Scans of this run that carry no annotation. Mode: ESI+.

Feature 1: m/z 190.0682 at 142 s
#peak_mz,Rel. Int. (%)
100.9929,2
126.0441,4
139.0527,10
147.0367,2
148.0612,2
152.0595,3
159.0490,2
161.0665,26
168.0533,3
190.0686,100

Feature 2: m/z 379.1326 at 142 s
#peak_mz,Rel. Int. (%)
261.1329,3
319.1368,22
320.1393,2
377.1421,100
379.1341,25

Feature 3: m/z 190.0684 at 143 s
#peak_mz,Rel. Int. (%)
126.0449,8
139.0517,27
145.0126,5
146.0603,5
148.0570,9
152.0613,6
161.0651,44
163.0312,4
168.0575,8
190.0690,100

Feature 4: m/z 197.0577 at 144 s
#peak_mz,Rel. Int. (%)
117.0387,4
124.0312,5
126.0454,4
134.0319,5
146.0404,11
155.0497,9
159.0415,3
168.0552,57
169.8304,3
197.0589,100

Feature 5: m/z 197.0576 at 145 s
#peak_mz,Rel. Int. (%)
117.0399,6
126.0470,5
139.0269,5
139.0549,8
146.0419,25
147.0466,4
159.0473,7
163.0284,4
168.0554,43
197.0586,100

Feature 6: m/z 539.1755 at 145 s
#peak_mz,Rel. Int. (%)
254.1157,6
281.0861,9
366.9185,5
417.2129,5
419.2253,14
420.2243,6
424.4773,8
452.4523,5
495.5325,5
539.1762,100

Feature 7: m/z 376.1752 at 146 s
#peak_mz,Rel. Int. (%)
95.0837,4
103.0379,4
211.0968,5
240.1640,4
261.1341,12
262.1400,4
319.1356,100
320.1425,8
360.1390,5
374.1559,5

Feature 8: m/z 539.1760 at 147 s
#peak_mz,Rel. Int. (%)
191.1205,6
296.0726,8
312.3767,6
419.2322,11
421.1756,7
436.0729,7
457.1312,7
495.9129,6
537.2941,7
539.1747,100

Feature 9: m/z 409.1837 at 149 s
#peak_mz,Rel. Int. (%)
145.0291,4
176.9628,3
198.0677,3
205.0934,3
255.9700,3
351.2028,4
354.9694,4
355.9758,4
407.1825,22
409.1844,100

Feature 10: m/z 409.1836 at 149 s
#peak_mz,Rel. Int. (%)
349.1839,13
407.1893,100
409.1839,48

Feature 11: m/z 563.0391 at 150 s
#peak_mz,Rel. Int. (%)
206.8836,4
208.9982,4
271.0305,5
292.9526,4
293.0164,100
294.0128,11
295.0102,12
311.0347,4
465.4928,4
502.9422,4

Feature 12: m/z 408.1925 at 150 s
#peak_mz,Rel. Int. (%)
349.1837,56
350.1874,11
408.1926,100

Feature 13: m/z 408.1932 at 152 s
#peak_mz,Rel. Int. (%)
349.1839,66
350.1876,13
408.1919,100

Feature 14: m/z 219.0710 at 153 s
#peak_mz,Rel. Int. (%)
126.0432,7
139.0518,9
146.0421,13
159.0507,12
161.0635,18
168.0551,29
177.0412,4
181.0639,10
190.0677,41
219.0709,100

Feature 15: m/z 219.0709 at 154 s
#peak_mz,Rel. Int. (%)
126.0460,9
139.0530,18
146.0434,17
159.0474,10
161.0658,21
168.0558,37
181.0566,7
190.0688,40
191.0701,7
219.0708,100

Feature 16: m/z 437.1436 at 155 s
#peak_mz,Rel. Int. (%)
164.9002,4
199.1751,3
205.0600,2
277.1013,4
324.1917,3
349.1764,3
379.1252,3
380.1306,5
435.2179,16
437.1390,100

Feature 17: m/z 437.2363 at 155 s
#peak_mz,Rel. Int. (%)
156.0795,2
305.1601,2
349.1811,5
351.7475,2
379.1291,3
418.2138,2
435.1804,2
435.2207,2
435.3003,2
437.2350,100

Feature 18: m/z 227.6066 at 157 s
#peak_mz,Rel. Int. (%)
100.9916,22
126.0449,24
139.0531,50
145.0193,37
161.0671,74
163.0306,46
183.0787,65
189.0400,28
205.0934,100
207.0559,77

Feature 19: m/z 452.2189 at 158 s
#peak_mz,Rel. Int. (%)
393.2094,66
394.2149,12
395.2134,3
452.2187,100

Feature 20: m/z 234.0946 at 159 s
#peak_mz,Rel. Int. (%)
139.0530,16
152.0603,5
161.0647,34
163.0284,9
174.0760,8
183.0777,25
205.0874,24
207.0534,5
212.0811,5
234.0945,100

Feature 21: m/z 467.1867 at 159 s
#peak_mz,Rel. Int. (%)
349.1830,5
407.1893,21
408.1926,3
465.1946,100
467.1923,12

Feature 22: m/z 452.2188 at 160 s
#peak_mz,Rel. Int. (%)
393.2104,59
394.2143,9
395.2122,3
452.2179,100

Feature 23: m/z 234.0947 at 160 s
#peak_mz,Rel. Int. (%)
138.0316,7
146.0497,8
148.0580,9
152.0589,10
159.0326,7
161.0668,46
163.0269,10
183.0767,22
205.0927,16
234.0942,100

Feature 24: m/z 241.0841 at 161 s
#peak_mz,Rel. Int. (%)
139.0529,9
146.0411,11
159.0497,12
168.0558,18
181.0628,11
183.0783,8
190.0672,9
203.0780,9
212.0834,17
241.0839,100

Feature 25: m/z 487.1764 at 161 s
#peak_mz,Rel. Int. (%)
248.7773,2
317.1602,3
361.1776,3
429.1740,42
430.1736,11
431.1781,3
467.1702,9
484.1620,3
485.2187,4
487.1760,100

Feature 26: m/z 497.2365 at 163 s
#peak_mz,Rel. Int. (%)
134.0714,1
136.1269,2
247.0641,1
325.0404,1
406.1990,2
407.1953,1
453.1341,1
494.1940,2
495.2392,10
497.2350,100

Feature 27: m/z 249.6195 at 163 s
#peak_mz,Rel. Int. (%)
145.0172,54
161.0664,55
163.0306,47
174.0695,27
183.0783,48
189.0440,71
205.0881,54
207.0535,46
227.1047,100
233.0688,66

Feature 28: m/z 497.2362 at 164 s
#peak_mz,Rel. Int. (%)
437.2360,16
438.2450,4
495.2414,100
497.2368,29

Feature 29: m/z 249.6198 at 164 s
#peak_mz,Rel. Int. (%)
145.0174,43
161.0702,27
163.0276,23
183.0779,18
189.0422,28
196.0856,15
205.0904,57
207.0553,39
227.1046,100
233.0709,41

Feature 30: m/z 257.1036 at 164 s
#peak_mz,Rel. Int. (%)
133.0337,30
152.0599,33
159.0490,46
160.0458,48
174.0757,31
183.0801,73
205.0908,82
233.0703,40
240.1982,31
257.1038,100

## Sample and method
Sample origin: Homo sapiens
Mass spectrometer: maXis impact HD
Extract: 90% ethanol-water
Material: stool (fecal swab)
Method: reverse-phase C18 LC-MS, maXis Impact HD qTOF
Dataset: American Gut Phase 1 - Metabolomics
